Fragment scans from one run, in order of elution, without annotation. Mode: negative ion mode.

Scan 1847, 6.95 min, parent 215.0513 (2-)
85.0293	2
85.4895	2
86.0327	4
88.8632	2
89.3218	2
90.5013	2
91.4001	2
112.0334	2
115.0022	2
122.2086	2
123.2795	2
130.0228	14
159.0593	2
167.3038	2
198.4283	2
215.0516	100
217.0947	2
219.9916	2

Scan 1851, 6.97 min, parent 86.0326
50.4785	1
50.5071	1
50.5868	2
50.6686	1
53.2336	1
54.0235	1
64.4208	2
64.6324	2
64.6342	2
66.5032	2
69.5564	2
77.5702	2
86.0327	100

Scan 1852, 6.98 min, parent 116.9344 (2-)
73.0291	6
99.9258	62
116.9345	100

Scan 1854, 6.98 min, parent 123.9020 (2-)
56.5436	1
69.8233	1
79.9571	2
80.9566	1
94.9807	1
95.9801	1
95.9843	1
106.8940	1
116.8349	1
121.9821	1
123.9021	100
126.6980	1
126.8961	1
142.7489	1

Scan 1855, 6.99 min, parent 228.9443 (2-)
54.5928	5
69.1047	5
74.5669	5
81.1350	5
84.9385	5
96.9601	84
99.0786	5
99.9259	9
100.9336	21
115.9206	5
116.9286	100
122.0629	5
122.9758	7
137.8370	5
138.9491	20
140.9651	43
166.9445	46
184.9550	29

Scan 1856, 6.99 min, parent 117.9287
100.9260	10
117.9288	100

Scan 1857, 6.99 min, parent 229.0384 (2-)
53.1725	2
56.1297	2
77.4828	2
91.6320	3
96.9602	27
100.9338	4
113.8550	2
116.9286	34
122.9757	2
138.9493	3
140.9652	5
141.9325	2
152.9035	2
166.9441	14
184.9550	9
193.8115	3
224.2105	2
229.0387	100

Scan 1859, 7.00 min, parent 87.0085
60.3294	36
73.7892	36
74.6621	37
82.8363	37
83.4690	35
83.6992	38
87.0087	100

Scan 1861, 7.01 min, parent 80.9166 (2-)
80.9166	100

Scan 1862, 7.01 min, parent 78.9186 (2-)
78.9186	100

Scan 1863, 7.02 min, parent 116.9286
73.0292	1
99.9258	11
116.9287	100

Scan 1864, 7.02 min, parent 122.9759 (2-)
64.9698	2
79.9571	57
94.9808	51
122.9759	100

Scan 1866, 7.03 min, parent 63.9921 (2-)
54.3328	1
63.9921	100

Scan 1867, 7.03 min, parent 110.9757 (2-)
50.8033	1
51.0333	1
51.2317	1
61.5946	1
64.4344	1
75.5699	1
79.9571	9
80.9485	1
95.2455	1
95.9346	2
95.9523	1
96.2431	1
110.9759	100

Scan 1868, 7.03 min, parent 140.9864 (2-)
53.4988	1
58.8173	1
59.0133	13
71.8586	1
75.3266	1
82.7832	1
88.3863	1
91.6323	1
96.9601	26
101.6471	1
105.4345	1
121.1168	1
122.9759	7
132.0981	1
140.9865	100
147.4765	1
153.7004	1
159.7879	1

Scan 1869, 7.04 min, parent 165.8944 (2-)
61.9879	39
79.9572	5
80.9166	100
165.8947	20

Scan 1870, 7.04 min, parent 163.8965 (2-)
61.9879	41
78.9186	100
163.8968	15

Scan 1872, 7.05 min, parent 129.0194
85.0293	100
129.0195	10

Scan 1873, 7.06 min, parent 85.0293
85.0294	100

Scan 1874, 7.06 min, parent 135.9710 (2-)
79.9571	1
80.9650	6
105.9605	2
109.9421	10
135.9711	100

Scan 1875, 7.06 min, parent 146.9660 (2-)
61.9879	100

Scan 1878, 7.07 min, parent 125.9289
72.6208	2
92.7316	2
93.4698	2
96.3608	2
99.3382	2
99.6611	2
109.5850	2
125.9291	100

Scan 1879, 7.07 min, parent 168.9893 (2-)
60.8454	7
80.9167	9
81.2206	7
81.8565	8
91.6320	23
91.6344	15
96.5398	8
97.5732	8
101.8380	8
168.9897	100
170.5752	7
178.6824	8
186.7993	8

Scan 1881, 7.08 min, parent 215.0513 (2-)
53.1603	2
63.9425	2
65.3668	2
65.7701	2
68.6922	2
69.9625	2
77.7234	2
84.6951	2
86.0329	3
94.2706	2
116.4926	2
130.0229	11
145.5482	3
199.1661	2
215.0517	100
221.4414	3

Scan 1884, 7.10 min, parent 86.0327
54.5699	2
64.0565	2
68.6943	2
86.0328	100

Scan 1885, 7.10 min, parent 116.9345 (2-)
73.0291	5
99.9259	60
116.9345	100

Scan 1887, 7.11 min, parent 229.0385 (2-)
79.9570	2
96.9602	24
100.9335	5
107.6443	1
110.9545	1
116.9287	23
121.6715	1
122.9756	2
130.8288	1
138.9495	2
140.9650	3
157.7614	2
166.0984	1
166.9446	12
180.5802	1
184.9550	5
229.0389	100
247.9719	1

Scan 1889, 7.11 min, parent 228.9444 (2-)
79.9571	4
84.9385	6
91.6323	5
96.9602	100
99.9260	6
100.9336	8
110.9545	7
116.9287	76
122.9758	17
138.9494	8
140.6863	5
140.9652	25
166.9442	38
182.6462	5
184.9550	20
195.1782	4
198.2932	4
203.4659	4

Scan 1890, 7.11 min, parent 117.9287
68.9464	1
100.9259	9
117.9288	100

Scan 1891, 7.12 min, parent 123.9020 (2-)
54.0107	1
55.4124	1
57.3416	1
58.6381	1
60.3430	1
71.3426	1
79.9571	6
80.9565	1
81.7511	1
87.0182	1
94.9810	1
95.9842	2
98.8490	1
118.0538	1
118.1624	1
123.9022	100
128.7870	1
143.9454	1

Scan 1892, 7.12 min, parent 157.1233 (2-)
52.4512	2
59.1273	2
59.8942	2
62.4998	2
63.3934	2
66.6438	2
67.2946	2
76.0215	2
101.7966	2
129.7713	2
135.8822	3
143.1420	3
157.1236	100

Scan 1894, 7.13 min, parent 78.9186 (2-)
78.9186	100

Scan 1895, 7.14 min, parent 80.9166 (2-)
80.9166	100

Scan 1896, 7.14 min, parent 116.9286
73.0291	1
99.9259	10
116.9286	100

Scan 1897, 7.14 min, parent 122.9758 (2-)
64.9698	3
79.9571	54
94.9809	49
122.9759	100

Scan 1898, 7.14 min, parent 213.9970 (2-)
61.9879	16
85.0293	83
129.0195	100

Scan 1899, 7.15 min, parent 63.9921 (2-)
63.9619	1
63.9921	100

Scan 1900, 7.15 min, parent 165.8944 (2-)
61.9879	43
79.9571	6
80.9166	100
165.8946	21

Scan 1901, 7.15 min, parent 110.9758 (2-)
68.8444	1
70.2788	1
72.4580	1
79.9571	8
80.9649	1
91.6327	1
95.8576	1
95.9344	1
95.9524	2
97.1745	1
106.3305	1
110.9758	100

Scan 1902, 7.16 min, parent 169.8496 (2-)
60.5307	1
64.2439	1
78.9186	4
80.9166	10
91.7411	1
94.3112	1
101.7949	1
112.7315	1
113.4833	1
114.4139	1
115.2306	1
123.6316	1
126.8263	1
129.4834	1
135.6033	1
140.7762	1
169.8498	100
173.4671	1

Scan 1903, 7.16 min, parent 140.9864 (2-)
56.8876	1
58.8696	1
59.0133	12
59.8619	1
72.4015	1
73.3409	1
74.3591	1
75.4255	1
96.9601	25
116.8350	1
120.5566	1
122.9760	7
125.1200	2
138.2166	1
140.9866	100

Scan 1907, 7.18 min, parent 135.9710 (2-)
79.9569	1
80.9650	6
105.9605	2
109.9421	9
135.9712	100

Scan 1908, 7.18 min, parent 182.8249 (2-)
78.9186	42
80.9166	45
91.6324	2
94.9808	2
112.9857	2
182.8252	100

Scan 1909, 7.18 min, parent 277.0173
93.0346	100
277.0177	32

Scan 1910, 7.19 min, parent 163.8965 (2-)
61.9879	38
78.9186	100
163.8967	21

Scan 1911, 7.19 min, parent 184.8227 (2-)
80.9166	87
96.9601	25
184.8231	100

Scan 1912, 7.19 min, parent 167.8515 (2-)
74.7463	1
78.9186	14
82.2214	1
91.6323	1
92.7076	1
96.8310	1
98.9286	1
101.4826	1
102.9820	1
104.3126	1
108.6713	1
114.6201	1
118.4292	1
121.7867	1
145.4635	1
156.5493	1
167.8518	100
176.5285	1

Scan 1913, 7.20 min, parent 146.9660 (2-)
61.9879	100

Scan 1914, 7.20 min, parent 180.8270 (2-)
78.9186	99
80.9649	7
99.9258	17
180.8273	100

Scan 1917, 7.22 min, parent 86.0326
52.9101	2
59.0151	2
63.5529	2
64.6973	2
65.3588	3
67.2163	2
75.3952	3
86.0327	100

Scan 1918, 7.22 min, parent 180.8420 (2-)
78.9186	50
80.9649	3
99.9259	8
180.8423	100

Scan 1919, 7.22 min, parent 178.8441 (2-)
53.1350	1
58.0251	1
58.9613	1
74.2149	1
76.9061	1
78.9185	1
79.7923	1
80.9649	1
81.2859	1
91.6331	1
99.9258	8
103.3000	1
112.9709	1
117.8016	1
122.5919	1
178.8443	100

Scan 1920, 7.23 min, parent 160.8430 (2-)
78.9186	100
80.9166	86
145.8909	3
160.8432	48

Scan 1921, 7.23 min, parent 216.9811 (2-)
78.9187	6
93.0347	11
96.9602	5
137.0246	100
216.9816	15

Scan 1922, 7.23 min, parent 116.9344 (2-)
73.0292	7
99.9259	56
116.9345	100

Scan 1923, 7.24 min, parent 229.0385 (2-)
84.9384	2
90.6783	2
91.6313	2
91.6339	6
96.9602	32
100.9338	2
110.9547	2
116.9287	21
117.6215	2
122.9757	7
136.8879	2
138.9494	2
140.9651	4
166.9443	11
184.9548	2
191.1086	2
207.5762	2
229.0388	100

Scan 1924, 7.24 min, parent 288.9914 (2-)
64.1767	6
72.3160	7
78.7475	6
80.9141	6
98.1983	6
107.9520	7
109.8868	6
120.6399	7
125.4833	6
134.2053	6
140.5227	7
184.8232	43
185.0131	8
204.9897	54
218.9861	100
224.9957	31
232.3947	7
240.3035	7

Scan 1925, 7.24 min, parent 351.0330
61.9231	2
65.9305	2
66.0231	2
68.9004	2
97.0833	2
100.0962	2
105.1092	2
162.0164	2
209.0853	2
214.7548	2
276.0780	2
287.0716	3
337.4020	2
351.0338	100

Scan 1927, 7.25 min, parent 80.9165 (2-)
80.9166	100

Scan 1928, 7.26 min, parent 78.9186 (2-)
78.9186	100

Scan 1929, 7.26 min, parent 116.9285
73.0292	1
99.9259	10
116.9286	100

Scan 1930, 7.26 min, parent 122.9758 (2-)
64.9698	3
79.9571	56
94.9808	51
122.9759	100

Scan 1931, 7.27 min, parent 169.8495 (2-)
77.9750	1
78.9186	6
80.8175	1
80.9166	12
117.3054	1
126.0019	1
160.6004	1
169.8498	100

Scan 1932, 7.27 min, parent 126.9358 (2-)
50.8602	3
63.3058	4
68.8229	3
71.4995	4
75.6386	3
82.5428	3
82.9459	100
91.2007	3
91.6315	4
137.6298	4
144.5802	4

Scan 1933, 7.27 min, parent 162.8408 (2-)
80.9166	100
162.8412	27

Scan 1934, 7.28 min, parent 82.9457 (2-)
55.5209	7
56.1677	8
56.9686	8
59.2404	8
60.3743	8
62.4507	7
63.4822	7
66.1816	8
68.0151	9
68.7415	9
69.1845	7
74.1373	8
80.7606	8
82.9459	100
89.7040	8
91.6322	11
103.3438	8
104.7066	10

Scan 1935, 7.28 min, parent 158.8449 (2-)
78.9186	100
114.9493	11
115.0402	9
115.0766	7
116.9286	21
158.8453	25

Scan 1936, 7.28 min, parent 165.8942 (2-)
61.9879	51
79.9571	11
80.9166	100
106.9810	7
165.8948	21

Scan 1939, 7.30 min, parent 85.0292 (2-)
52.5408	1
64.5164	1
77.4882	1
82.9769	1
85.0294	100
86.6921	1
87.1962	1
91.6327	1
97.1168	1
103.3209	1

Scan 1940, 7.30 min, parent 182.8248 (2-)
78.9186	43
80.9166	41
182.8251	100

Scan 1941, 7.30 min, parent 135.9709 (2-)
79.9570	1
80.9651	6
91.6321	1
105.9604	3
109.9421	13
135.9711	100
147.8875	1
148.4676	1
152.1045	1

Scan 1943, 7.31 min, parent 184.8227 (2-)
80.9166	88
96.9601	14
184.8231	100

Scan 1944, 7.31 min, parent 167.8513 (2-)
58.5568	1
62.3916	1
78.9186	16
79.0236	1
80.9165	1
86.2417	1
89.7627	1
90.4168	1
99.7673	1
114.3493	1
124.7491	1
159.9464	1
167.8518	100
173.3478	1
179.4378	1
187.6325	1

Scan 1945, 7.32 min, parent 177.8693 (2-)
62.2671	6
67.7217	6
71.1928	6
78.9186	93
80.9166	100
80.9649	8
81.9437	7
92.7805	7
99.2862	6
129.5769	6
143.2184	6
151.9074	8
160.8432	12
161.3794	7
183.7239	6
185.8531	8

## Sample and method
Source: Mus musculus
Acquired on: Thermo Exactive Plus Orbitrap
Genotype: wild type
Time: 9 h
Method: HILIC, negative mode
Material: bone marrow-derived macrophages
Treatment: LPS
Sample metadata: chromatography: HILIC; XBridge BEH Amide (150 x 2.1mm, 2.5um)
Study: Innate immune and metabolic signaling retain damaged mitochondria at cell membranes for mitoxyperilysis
